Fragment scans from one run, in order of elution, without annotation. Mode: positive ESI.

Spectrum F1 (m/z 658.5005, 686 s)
ProductMz,I
658.5002,999
656.4882,511
643.6493,46
547.3838,68
546.3822,178
545.3625,103
544.3637,242
477.3328,52
436.2554,60
433.2420,52
432.2417,76
416.2325,54
410.3830,51
322.1348,58
207.0630,113

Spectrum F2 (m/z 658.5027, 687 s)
ProductMz,I
658.4943,999
656.6116,44
656.4795,313
551.3905,36
551.2326,31
547.4005,55
547.3644,41
546.3767,140
545.3652,46
544.3608,77
434.2637,49
432.2302,43
420.9716,38
389.2521,34
357.2362,37
286.2006,54
227.0887,36
225.0746,70

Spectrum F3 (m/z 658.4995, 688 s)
ProductMz,I
658.4985,999
656.6469,29
656.5276,56
656.4756,136
655.5187,29
547.3749,177
546.4432,46
546.3752,108
544.3646,64
492.2242,32
485.4029,33
435.2622,33
434.2460,87
417.2525,81
416.2350,33
337.3269,40
337.2708,51
307.1896,29
283.1736,44
265.1266,49
233.1759,30
227.0856,36
225.0760,36
208.2102,42
199.0992,35
137.1298,39

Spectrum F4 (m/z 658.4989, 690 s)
ProductMz,I
658.5032,999
656.5554,29
656.5040,76
656.4648,48
547.3793,66
546.3748,204
544.3613,49
527.4769,39
437.2827,28
416.2454,44
411.2064,33
339.1321,33
295.1899,32
282.1298,68
261.1825,47
260.1889,39
258.1023,45
251.2056,28
225.0764,95
209.0778,37
207.0652,30
192.1365,35
184.1116,48

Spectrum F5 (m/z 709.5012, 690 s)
ProductMz,I
706.5179,51
674.5276,82
642.5127,108
641.5081,159
553.3984,56
539.4043,72
523.5399,61
522.3450,58
464.2656,75
404.2611,69
350.3009,56
337.2689,74
293.1300,65
203.1777,64
186.0716,62
185.1329,52
185.0755,104
184.0745,999
97.0692,50

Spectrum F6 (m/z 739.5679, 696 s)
ProductMz,I
737.5781,75
735.5706,59
684.4951,205
683.8377,59
683.4993,999
681.4774,130
680.5223,64
680.4786,83
601.5076,61
599.5336,106
575.5367,48
559.4999,141
556.5091,69
538.5297,79
537.5156,290
454.3485,48
363.3063,58
361.2689,82
288.1202,72
187.0963,50
186.0815,69
185.0717,117
184.0719,717
164.9859,119
146.9811,129
141.1636,48
121.0990,61
97.1031,59

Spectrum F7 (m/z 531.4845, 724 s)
ProductMz,I
531.4894,999
529.6863,55
308.1812,106
109.0665,81

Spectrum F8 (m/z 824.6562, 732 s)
ProductMz,I
824.6497,146
822.6398,164
821.6213,64
793.6157,25
768.5774,26
767.4545,27
765.5781,32
764.5638,25
764.5370,21
763.5583,68
762.5485,32
761.5456,29
740.9130,24
710.5140,28
655.6313,25
603.5031,30
550.2537,21
362.2763,26
277.1428,30
226.0261,23
223.2355,22
193.1233,24
185.0740,64
184.0723,999
146.9786,90
86.1123,21

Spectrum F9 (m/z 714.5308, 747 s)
ProductMz,I
712.5521,57
712.5068,66
711.3912,55
655.4586,100
653.4423,99
646.5419,77
645.5464,137
645.5035,52
575.5275,49
529.4586,48
510.4927,60
419.3328,60
337.2787,235
327.3553,68
251.0874,58
240.2457,83
186.0777,54
184.0723,999
179.1347,79
146.9775,56
139.1121,83
119.0834,134

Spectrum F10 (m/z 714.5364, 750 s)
ProductMz,I
712.1639,96
654.4600,81
646.5457,200
645.5268,172
581.3436,54
431.4231,71
415.2483,71
409.3456,71
378.2751,136
369.3442,71
361.2647,112
351.1747,60
339.2889,97
338.2775,69
337.2690,200
329.1799,93
295.1516,77
279.2639,54
265.2620,94
239.0526,87
233.1768,68
184.0711,999
161.1311,78
155.0116,60
151.0892,61
146.9774,97

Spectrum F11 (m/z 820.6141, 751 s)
ProductMz,I
820.6092,83
818.7420,41
818.5794,140
817.5544,37
816.5814,82
778.6146,42
764.5623,69
762.5529,33
761.5391,76
760.5120,38
759.5240,113
758.5245,90
756.5357,44
752.5459,49
701.5217,33
641.5070,33
639.5737,42
636.4904,50
633.5096,38
613.5468,32
449.2963,45
288.2278,43
271.1215,36
184.0708,999
164.9913,31
146.9799,190
113.1297,45
86.0980,57

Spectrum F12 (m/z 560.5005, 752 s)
ProductMz,I
560.5034,999
545.3774,51
459.3400,77
379.2033,48
365.1938,47
295.1961,55
289.2849,51
264.2644,58
184.0656,54

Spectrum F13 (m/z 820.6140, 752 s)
ProductMz,I
820.6207,224
818.5973,141
817.6049,42
816.5793,59
810.6083,34
769.5870,36
765.5545,52
764.8265,37
764.5669,46
762.6021,40
762.5419,70
761.5406,83
759.5341,110
758.5158,102
640.5712,36
635.5044,45
552.3367,35
466.3673,33
445.2934,51
410.2866,37
311.1739,36
275.9900,48
191.1772,53
184.0713,999
163.1447,52
147.0056,80
146.9850,118
86.1017,67

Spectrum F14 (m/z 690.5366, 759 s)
ProductMz,I
688.4308,81
504.3010,67
480.3393,55
445.3025,92
437.1702,58
339.2879,111
283.2691,71
265.2647,59
229.1358,61
184.0739,999

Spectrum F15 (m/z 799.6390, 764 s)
ProductMz,I
799.6396,28
797.6173,69
797.5279,59
796.6047,109
796.5250,77
795.5988,75
759.5135,24
758.5193,20
757.5237,38
757.4500,21
755.4962,35
739.5536,29
738.5466,45
737.5435,105
736.5393,22
613.5453,21
591.5905,21
590.5536,21
482.4295,22
186.0737,20
185.0773,139
184.0724,999
165.0141,23
164.0110,50
146.9846,35
85.1012,27

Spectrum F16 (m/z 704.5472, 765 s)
ProductMz,I
704.5386,30
702.6568,35
562.5572,33
561.5185,104
547.4097,38
482.3627,35
462.2932,36
434.2944,54
397.2709,33
364.2551,58
350.1627,59
340.3090,32
339.2861,159
332.1526,32
322.1620,158
291.2543,52
287.1454,33
286.1442,111
263.1414,44
256.2335,32
253.2942,31
245.1173,32
190.1290,47
188.1084,31
186.0766,45
185.0760,69
184.1463,32
184.0736,999

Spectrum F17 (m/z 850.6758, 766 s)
ProductMz,I
848.6895,85
848.5421,76
846.6353,63
842.6158,46
794.6554,59
794.5862,51
793.5370,60
791.5912,168
789.5891,120
783.5890,51
782.6699,49
782.5730,50
687.5694,56
599.5081,55
597.4892,48
356.0915,69
185.0775,168
184.0726,999
155.1727,72
146.9758,81
125.0022,57
86.0948,101

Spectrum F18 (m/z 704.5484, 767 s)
ProductMz,I
603.4498,39
592.4481,40
563.5867,36
562.5344,52
546.4154,70
538.2794,50
463.2944,44
462.2902,73
435.2801,39
434.2956,60
364.2499,44
350.1589,89
339.2896,313
325.2062,56
322.1548,42
307.3002,48
304.1575,69
290.1268,45
286.1442,85
269.2387,42
235.1098,59
205.1974,50
190.1199,39
189.1598,38
188.1109,69
184.1763,40
184.1176,36
184.0719,999

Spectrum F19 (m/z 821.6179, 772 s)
ProductMz,I
821.6102,157
819.6024,118
819.5234,60
818.5973,255
764.5536,82
763.5598,103
762.5380,96
761.5364,80
760.5336,97
759.5482,73
759.5049,85
758.5784,72
758.5066,168
684.4671,57
681.6501,60
636.5432,74
617.5914,109
615.5766,100
614.5470,91
429.2804,69
249.1122,85
203.1763,91
185.0753,176
184.1136,112
184.0727,999
148.9850,86
146.9768,177
124.9965,120

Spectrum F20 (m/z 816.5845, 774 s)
ProductMz,I
816.5794,630
814.6500,70
814.5635,55
813.6616,79
812.6194,87
788.1423,57
774.4912,39
761.5204,108
759.5186,91
758.5228,272
757.5145,373
755.5182,66
755.4603,49
634.5297,37
633.5398,79
612.5283,70
611.5331,40
605.5383,39
437.3504,43
269.2250,40
207.9947,53
185.0797,59
184.0728,999
146.9838,133
125.1277,41
125.0936,40
123.1133,58
86.0985,63

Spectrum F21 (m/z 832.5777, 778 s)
ProductMz,I
832.5900,175
830.5992,123
817.7476,62
789.5880,43
776.5045,48
775.5438,95
774.5819,47
774.5092,49
773.4976,81
771.5072,76
769.5925,57
699.5206,55
693.6167,45
667.6132,49
651.5297,93
650.5485,69
649.5626,69
649.5110,129
629.5483,64
627.5410,51
527.3201,54
389.3729,69
387.2751,49
185.0734,74
184.0726,999
164.9929,174
146.9809,127
121.0638,71

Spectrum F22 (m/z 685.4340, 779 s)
ProductMz,I
685.4348,999
683.4323,20
683.2120,22
682.5627,25
682.5037,22
552.3483,21
398.3495,26
283.2843,24
275.1593,23
184.0705,38

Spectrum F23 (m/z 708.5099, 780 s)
ProductMz,I
706.6010,39
706.5690,33
705.5885,32
684.3557,40
665.4442,44
664.4547,344
663.4555,495
653.4416,205
611.7614,39
608.3916,309
607.3925,754
569.3357,35
553.3614,36
552.3315,220
551.3241,827
525.3556,49
496.2622,123
495.2676,289
495.2042,38
440.2012,65
439.2030,36
369.1863,36
339.2970,39
264.1257,68
184.0732,999
172.1105,37
149.1391,34
109.1238,58

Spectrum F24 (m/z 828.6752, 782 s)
ProductMz,I
828.6752,91
826.6567,85
826.4847,44
825.7100,50
825.4927,45
788.5529,87
786.5395,47
775.5081,60
774.5352,48
773.5159,74
769.4749,75
766.6111,50
674.5116,56
668.5376,56
649.5074,96
627.5120,53
387.2785,62
185.0763,52
184.1116,65
184.0729,999
175.0315,47
166.0876,45
165.1142,87
164.0048,137
163.0999,49
120.9616,76

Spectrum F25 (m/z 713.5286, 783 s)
ProductMz,I
713.5270,89
666.4675,131
665.4606,343
664.4576,142
653.4480,271
610.3972,120
609.3995,474
608.3902,599
553.3337,153
552.3328,196
551.3243,133
531.4786,65
508.5619,79
507.4738,186
498.2761,63
497.2617,104
496.2627,135
495.2561,80
339.2926,90
338.2731,102
337.2720,170
307.1530,57
279.2656,122
245.2254,77
207.2181,90
185.0792,78
184.0719,999
146.9784,92

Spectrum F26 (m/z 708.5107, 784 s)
ProductMz,I
708.5023,28
665.4606,72
664.4577,307
663.4549,684
609.3932,93
608.3965,369
607.3901,999
553.3313,75
552.3326,308
551.3286,967
497.2756,33
496.2687,208
495.2664,654
439.2010,94
184.0729,248

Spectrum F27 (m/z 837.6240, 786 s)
ProductMz,I
837.6215,117
835.5867,82
835.3880,50
834.5912,119
833.5918,48
826.8059,58
778.6172,120
776.5886,126
776.5467,83
775.5316,62
770.5947,63
768.5740,77
709.5035,45
657.7800,47
474.4004,49
363.2929,95
337.2775,118
239.2367,47
186.0705,61
184.0715,999
180.1075,85
178.1197,50
173.0762,92
172.1168,62
146.9835,197
106.0515,63
87.0970,70
85.0981,57

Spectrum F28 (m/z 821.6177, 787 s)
ProductMz,I
821.6224,66
819.5960,76
819.5106,33
818.6024,62
817.6669,33
817.5953,166
804.3607,27
774.5747,25
765.5688,66
763.5728,71
762.5472,86
761.5378,99
760.5056,43
759.5167,149
758.5056,118
685.4498,27
635.5164,40
634.5548,28
615.5806,29
552.3536,27
506.3754,27
204.1786,28
185.0721,63
184.0728,999
159.1092,32
158.1887,35
156.1406,26
146.9807,73

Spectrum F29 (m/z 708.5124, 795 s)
ProductMz,I
706.5804,65
705.6049,44
664.4672,95
663.4537,140
653.4515,20
609.4102,30
608.3969,56
607.3918,214
552.3338,71
551.6968,25
551.3253,186
496.4289,25
495.2687,86
456.2851,22
439.2097,22
312.1483,25
311.9756,29
186.0794,28
185.0789,97
184.1111,22
184.0733,999
144.0116,20
129.1023,24
104.1073,37
86.0967,22
85.1012,25

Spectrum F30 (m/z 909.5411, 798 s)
ProductMz,I
909.5513,293
907.5233,150
892.9139,63
862.3478,63
792.5437,62
790.6057,66
779.8987,63
768.5825,133
650.5353,82
649.5250,141
647.4994,77
631.5600,101
630.5600,121
629.5490,270
628.5394,207
627.5396,71
625.5115,157
625.2596,81
624.0129,73
433.3647,67
379.2870,64
342.3087,75
337.2864,78
305.9796,97
286.9873,89
283.0171,999
255.9567,69
184.0714,504

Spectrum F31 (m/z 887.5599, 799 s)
ProductMz,I
887.5483,100
885.5382,260
884.7295,93
701.5803,98
658.3361,118
630.5454,162
629.6292,110
629.5453,462
628.5322,594
627.5325,999
626.5330,185
625.5198,214
606.5500,182
605.5451,116
564.2183,102
508.1694,85
503.3728,101
503.3305,102
342.3020,153
341.3036,182
325.0004,111
305.9691,96
283.0213,464
269.2236,110
267.2785,86
203.1800,93
184.0697,474
137.1300,153

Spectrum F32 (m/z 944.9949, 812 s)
ProductMz,I
944.9923,999
930.0748,259
926.7487,279
895.5409,321
878.3586,309
812.1985,256
809.8312,461
805.4388,226
800.4251,238
792.6768,244
778.8267,300
747.9699,300
744.3195,274
726.0854,300
704.5725,256
665.6949,264
520.5084,276
480.3203,333
391.1606,267
366.1428,270
362.1980,223
359.1641,333
344.9531,312
335.1665,235
329.9896,288
274.0792,253
150.9356,256
97.0955,279

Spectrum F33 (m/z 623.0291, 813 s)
ProductMz,I
623.0271,999
612.3431,264
558.0331,306
543.1121,236
541.2477,233
540.0080,979
538.3984,365
533.9073,236
493.7840,250
482.7906,244
477.9834,587
476.1746,227
436.0399,261
426.9147,312
424.4529,247
418.5007,337
415.9728,631
415.8932,241
400.8273,494
393.9679,351
376.0524,267
341.9507,278
232.9283,239
221.1294,281
167.9305,258
137.0806,253
118.0840,295
84.9562,247

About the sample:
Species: Homo sapiens
Mass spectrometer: maXis
Preparation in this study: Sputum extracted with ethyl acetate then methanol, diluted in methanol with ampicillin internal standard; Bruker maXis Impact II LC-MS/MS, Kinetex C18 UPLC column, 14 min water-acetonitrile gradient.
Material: sputum
Clinical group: cystic fibrosis
Extract: ethyl acetate and methanol
Method: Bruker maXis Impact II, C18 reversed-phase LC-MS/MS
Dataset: Longitudinal CF Sputum Samples
